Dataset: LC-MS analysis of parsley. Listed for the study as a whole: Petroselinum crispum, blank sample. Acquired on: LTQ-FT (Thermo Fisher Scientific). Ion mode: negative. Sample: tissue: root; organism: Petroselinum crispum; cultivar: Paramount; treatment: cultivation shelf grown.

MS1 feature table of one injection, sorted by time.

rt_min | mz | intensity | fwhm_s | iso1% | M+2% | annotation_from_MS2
48.81 | 1359.3129 | 8.4e5 | 16 | 63 | 29 |
48.81 | 1107.2852 | 1.9e5 | 14 | 56 | 16 |
48.84 | 679.1505 | 6.9e6 | 21 | 29 | 5 |
48.84 | 635.1616 | 7.1e5 | 38 | 27 | 5 | C29H31O16-
48.87 | 1019.2328 | 8.4e4 | 12 | 84 | - |
48.96 | 503.2502 | 7.8e4 | 14 | 27 | - |
48.99 | 691.1870 | 3.1e5 | 12 | 28 | 8 |
49.02 | 677.2824 | 2.2e5 | 12 | 30 | 5 |
49.10 | 729.0963 | 1.3e6 | 19 | 25 | 4 |
49.10 | 571.2397 | 4.3e5 | 12 | 25 | 4 |
49.23 | 1045.3400 | 5.4e5 | 18 | 49 | 12 |
49.32 | 565.2142 | 1.1e5 | 14 | 24 | - |
49.37 | 735.1403 | 7.2e6 | 19 | 34 | 7 |
49.37 | 1103.2180 | 8.0e4 | 12 | 107 | - |
49.37 | 735.6431 | 7.5e4 | 12 | 11 | - |
49.40 | 647.1613 | 6.2e5 | 17 | 26 | 5 |
49.61 | 627.1563 | 3.0e5 | 16 | 24 | 5 |
49.64 | 821.2142 | 3.3e5 | 16 | 33 | 8 |
49.68 | 871.3220 | 2.3e5 | 16 | 35 | 8 |
49.71 | 753.3121 | 2.5e5 | 18 | 41 | 8 |
49.85 | 673.2493 | 5.7e5 | 14 | 29 | 5 |
49.85 | 911.2989 | 8.3e4 | 16 | 50 | 16 |
49.92 | 632.1079 | 2.7e5 | 15 | 26 | 5 |
49.95 | 653.1716 | 3.0e5 | 13 | 27 | 5 |
50.03 | 1125.2752 | 8.3e4 | 13 | 52 | 22 |
50.13 | 517.0985 | 7.3e5 | 16 | 22 | 2 |
50.13 | 1035.2050 | 7.2e5 | 12 | 44 | 15 |
50.13 | 473.1088 | 4.5e5 | 16 | 21 | 2 |
50.13 | 563.1042 | 2.9e5 | 19 | 22 | 4 |
50.13 | 269.0456 | 1.7e5 | 14 | 15 | - |
50.16 | 1203.3224 | 1.3e5 | 12 | 58 | 27 |
50.19 | 685.2128 | 7.4e5 | 14 | 30 | 6 |
50.19 | 511.0554 | 8.0e4 | 18 | 22 | 7 |
50.26 | 553.2139 | 1.8e5 | 15 | 25 | 3 |
50.26 | 579.3023 | 9.3e4 | 13 | 31 | - |
50.33 | 503.0833 | 7.5e4 | 31 | 24 | - |
50.40 | 705.2026 | 3.3e5 | 12 | 30 | 6 | C32H37BrF3N6O4-
50.50 | 451.0915 | 8.0e4 | 21 | 20 | - |
50.56 | 493.2287 | 3.6e5 | 13 | 20 | 2 |
50.62 | 481.2292 | 8.8e4 | 13 | 17 | - |
50.62 | 569.1876 | 8.6e4 | 13 | 28 | 4 |
50.72 | 657.2393 | 2.5e5 | 16 | 27 | 6 |
50.75 | 543.1718 | 5.1e5 | 16 | 22 | 3 |
50.75 | 497.1665 | 2.1e5 | 16 | 26 | 2 |
50.75 | 560.1621 | 9.1e4 | 14 | 26 | - |
50.82 | 549.1617 | 1.5e5 | 16 | 23 | - |
50.82 | 1167.3953 | 9.5e4 | 12 | 69 | 21 |
50.82 | 761.2301 | 7.5e4 | 17 | 35 | 11 |
50.88 | 1339.4491 | 1.5e5 | 11 | 74 | 30 |
50.91 | 715.2240 | 3.0e5 | 14 | 32 | 7 |
51.00 | 871.3213 | 1.5e6 | 14 | 39 | 6 |
51.05 | 937.3121 | 1.4e6 | 37 | 44 | 11 |
51.05 | 891.3087 | 1.8e5 | 35 | 47 | 12 |
51.05 | 1021.2626 | 1.7e5 | 33 | 53 | 18 |
51.14 | 777.1885 | 1.7e5 | 16 | 39 | 8 |
51.21 | 669.2178 | 5.2e6 | 17 | 34 | 6 |
51.21 | 1339.4489 | 1.6e5 | 11 | 73 | 31 |
51.21 | 1111.3682 | 1.1e5 | 15 | 59 | 22 |
51.24 | 1127.3634 | 2.0e5 | 15 | 58 | 26 |
51.27 | 905.2881 | 2.9e5 | 15 | 47 | 13 |
51.27 | 413.1453 | 2.1e5 | 17 | 19 | - |
51.50 | 685.2577 | 7.6e4 | 14 | 30 | - |
51.60 | 493.2289 | 1.7e5 | 14 | 22 | - |
51.67 | 683.1975 | 1.1e5 | 16 | 36 | - |
51.77 | 543.1715 | 5.9e5 | 15 | 21 | 3 |
51.77 | 717.2028 | 1.5e5 | 15 | 31 | - |
51.77 | 651.1560 | 1.4e5 | 13 | 25 | 7 |
51.77 | 605.1512 | 9.5e4 | 17 | 34 | 5 |
51.81 | 685.2577 | 9.7e4 | 13 | 29 | 9 |
51.84 | 597.0555 | 8.7e4 | 21 | 23 | 4 |
51.91 | 869.3069 | 8.4e4 | 56 | 42 | 6 |
51.95 | 579.2291 | 3.9e5 | 15 | 24 | 3 |
52.02 | 685.2134 | 8.7e4 | 17 | 34 | 7 |
52.05 | 719.2180 | 3.9e5 | 12 | 30 | 7 |
52.12 | 537.0920 | 7.5e4 | 27 | 23 | - |
52.16 | 693.1659 | 6.2e5 | 16 | 28 | 5 |
52.26 | 871.3203 | 9.9e5 | 14 | 35 | 5 |
52.26 | 725.2445 | 9.4e4 | 14 | 38 | - |
52.36 | 710.3074 | 8.9e4 | 12 | 27 | 4 |
52.43 | 791.2036 | 2.1e5 | 16 | 37 | 9 |
52.70 | 725.2442 | 1.6e5 | 14 | 35 | 7 |
52.77 | 695.2337 | 1.1e5 | 16 | 35 | 8 |
52.97 | 869.3066 | 7.4e4 | 49 | 42 | - |
53.17 | 695.2338 | 9.0e4 | 16 | 38 | 7 |
53.21 | 1019.3042 | 9.5e4 | 16 | 54 | 14 |
53.24 | 583.1662 | 5.4e5 | 16 | 24 | - |
53.24 | 539.1769 | 1.1e5 | 15 | 26 | 3 |
53.31 | 740.2699 | 2.0e5 | 16 | 31 | 5 | C39H46BrF3N3O3-
53.31 | 837.2611 | 1.9e5 | 16 | 43 | 11 |
53.31 | 685.2579 | 9.0e4 | 13 | 31 | 8 |
53.43 | 889.2917 | 1.2e5 | 21 | 47 | 13 |
53.71 | 803.2043 | 1.0e5 | 16 | 43 | 9 |
53.71 | 861.2614 | 8.3e4 | 16 | 46 | 12 |
53.85 | 1117.5410 | 4.2e6 | 14 | 69 | 19 |
53.85 | 1118.0453 | 1.7e6 | 10 | 168 | - |
53.85 | 1120.5546 | 1.7e5 | 10 | 25 | - |
53.85 | 581.2711 | 7.8e4 | 14 | - | - |
53.88 | 1163.5459 | 2.7e6 | 10 | 54 | 18 |
53.88 | 1246.5880 | 9.1e4 | 17 | 54 | 24 |
54.02 | 805.2199 | 1.9e5 | 17 | 39 | 11 |
54.13 | 743.2190 | 1.0e5 | 14 | 34 | 7 |
54.53 | 577.1232 | 7.9e4 | 19 | 26 | 5 |
54.57 | 740.2699 | 9.4e4 | 14 | 33 | 5 |
54.85 | 667.2023 | 1.4e5 | 14 | 29 | 6 |
54.96 | 564.2378 | 5.1e5 | 16 | 24 | 3 |
55.15 | 740.2691 | 3.3e5 | 16 | 30 | 6 |
55.26 | 745.2340 | 1.1e5 | 14 | 35 | 8 |
55.63 | 919.3025 | 1.1e5 | 25 | 53 | 12 |
55.87 | 663.1229 | 8.7e4 | 24 | 24 | 6 |
55.91 | 829.2186 | 1.2e5 | 17 | 38 | 11 |
56.07 | 796.2900 | 9.3e4 | 21 | 36 | 8 |
56.15 | 1087.5336 | 3.4e5 | 16 | 59 | 19 |
56.15 | 1133.5380 | 1.8e5 | 14 | 55 | 18 |
56.65 | 796.2885 | 6.1e5 | 14 | 33 | 5 |
56.75 | 955.4890 | 6.7e5 | 14 | 48 | 13 |
56.75 | 1001.4943 | 1.8e5 | 12 | 53 | 15 |
57.02 | 831.2341 | 9.8e4 | 18 | 38 | 11 |
57.10 | 740.2695 | 8.6e4 | 23 | 30 | 7 |
57.70 | 796.2883 | 1.7e6 | 14 | 35 | 4 |
58.11 | 738.2535 | 2.2e5 | 19 | 29 | 3 |
58.45 | 772.2960 | 7.6e4 | 17 | 36 | 6 |
58.52 | 739.2675 | 2.7e5 | 17 | 31 | 6 |
58.52 | 564.2381 | 1.7e5 | 12 | 26 | 4 |
58.62 | 796.2887 | 2.6e5 | 17 | 34 | 6 |
59.18 | 466.2445 | 1.4e5 | 14 | 23 | - |
59.25 | 764.3159 | 7.7e5 | 13 | 33 | 5 |
59.40 | 596.2643 | 1.3e5 | 14 | 28 | 4 |
59.52 | 580.2331 | 1.3e5 | 42 | 25 | 4 |
59.94 | 780.2945 | 8.7e4 | 15 | 32 | 6 |
60.22 | 796.2895 | 1.2e5 | 17 | 34 | 6 |
60.30 | 580.2331 | 1.1e5 | 34 | 27 | 4 |
60.38 | 635.2752 | 9.3e4 | 16 | 27 | 6 | C31H36FN8O6-
60.50 | 566.2536 | 2.7e5 | 14 | 23 | 4 |
60.70 | 1026.3262 | 9.2e4 | 17 | 49 | 11 |
61.04 | 796.2892 | 9.9e4 | 17 | 36 | 6 |
61.58 | 726.2900 | 1.7e5 | 16 | 29 | 5 |
61.65 | 636.2588 | 2.8e5 | 15 | 26 | 4 |
61.65 | 451.2447 | 2.0e5 | 18 | 22 | 2 |
61.91 | 329.2332 | 8.1e4 | 17 | 20 | 2 |
62.03 | 796.2902 | 4.3e5 | 13 | 34 | 6 |
62.20 | 1129.9895 | 2.5e5 | 16 | 37 | 8 |
62.23 | 564.2379 | 1.7e7 | 20 | 25 | 3 |
62.23 | 1412.1148 | 4.0e5 | 12 | 157 | - |
62.23 | 1129.4371 | 1.2e5 | 16 | 48 | 17 |
62.27 | 1129.4827 | 8.6e6 | 18 | 61 | - |
62.30 | 306.0766 | 4.7e5 | 24 | 11 | 6 |
62.37 | 780.2961 | 1.4e5 | 14 | 34 | 7 |
63.09 | 596.2643 | 8.4e4 | 17 | 28 | 4 |
63.16 | 780.2938 | 2.7e5 | 14 | 32 | 5 |
63.24 | 507.2169 | 1.4e5 | 16 | 22 | 4 |
63.32 | 576.2384 | 8.8e4 | 17 | 26 | 4 |
63.77 | 564.2380 | 1.4e5 | 18 | 26 | 4 |
64.33 | 594.2487 | 7.3e4 | 30 | 27 | 5 |
64.41 | 780.2940 | 1.5e5 | 15 | 33 | 5 |
64.69 | 378.1745 | 7.8e4 | 16 | 20 | 3 |
64.72 | 757.3563 | 8.6e4 | 13 | 43 | 9 |
64.76 | 1001.4938 | 2.3e6 | 15 | 51 | 14 |
64.76 | 955.9919 | 1.1e5 | 13 | 28 | - |
64.76 | 1334.6760 | 1.0e5 | 15 | 73 | 30 |
64.80 | 955.4882 | 1.2e6 | 15 | 50 | 11 |
65.15 | 566.2537 | 1.0e5 | 18 | 28 | 4 |
65.28 | 594.2486 | 7.9e4 | 18 | 29 | 4 |
66.16 | 748.3216 | 3.7e5 | 14 | 31 | 6 |
67.49 | 632.3000 | 1.9e6 | 14 | 30 | 4 |
67.92 | 575.2241 | 2.1e5 | 15 | 28 | 4 |
68.20 | 925.4798 | 1.2e5 | 18 | 48 | 14 |
68.23 | 625.2068 | 4.6e5 | 17 | 32 | 6 |
68.23 | 671.2125 | 1.8e5 | 17 | 32 | 7 |
68.27 | 688.2025 | 9.3e4 | 20 | 33 | 8 |
68.91 | 548.2431 | 2.2e5 | 15 | 26 | 3 |
69.25 | 620.2641 | 1.4e5 | 18 | 29 | 5 |
69.46 | 550.2589 | 1.8e5 | 15 | 27 | 4 |
69.84 | 793.4381 | 1.5e5 | 18 | 44 | 9 |
69.84 | 839.4436 | 1.0e5 | 18 | 42 | 10 |
69.87 | 632.3001 | 2.5e6 | 18 | 32 | 4 |
70.20 | 1372.1293 | 7.8e4 | 12 | 144 | - |
70.24 | 548.2431 | 1.1e7 | 22 | 27 | 3 |
70.24 | 306.0767 | 2.9e5 | 22 | 10 | 4 |
70.24 | 1097.4540 | 2.6e5 | 8 | 28 | - |
70.24 | 1097.4281 | 9.6e4 | 12 | 28 | 10 |
70.27 | 1097.4944 | 7.2e6 | 14 | 62 | 25 |
70.30 | 1109.4608 | 2.1e5 | 16 | 57 | 16 |
70.37 | 560.2078 | 1.9e5 | 27 | 28 | 4 |
70.62 | 646.3157 | 3.4e5 | 16 | 30 | 5 |
71.08 | 669.1969 | 1.6e5 | 17 | 37 | 7 |
71.12 | 623.1917 | 1.1e5 | 17 | 34 | 6 |
71.24 | 923.3126 | 9.0e4 | 17 | 50 | 16 |
71.49 | 387.2287 | 9.8e4 | 20 | 21 | 3 |
71.49 | 909.3341 | 9.1e4 | 25 | 51 | 16 |
71.61 | 721.3635 | 3.0e5 | 15 | 32 | 7 |
72.83 | 251.0712 | 2.1e5 | 7 | 9 | - |
72.93 | 252.0746 | 1.5e5 | 8 | - | - |
73.09 | 251.0711 | 2.2e6 | 24 | - | - |
73.13 | 503.1495 | 9.4e5 | 20 | 31 | 5 |
73.13 | 1060.2193 | 7.5e4 | 18 | 72 | 29 |
73.30 | 401.2079 | 2.1e5 | 18 | 22 | 3 |
74.16 | 405.2390 | 4.3e5 | 21 | 20 | 2 |
74.54 | 983.3134 | 9.2e4 | 18 | 59 | 21 |
74.83 | 403.2237 | 7.4e4 | 19 | 21 | 3 |
75.03 | 501.1895 | 1.3e5 | 26 | 22 | 29 |
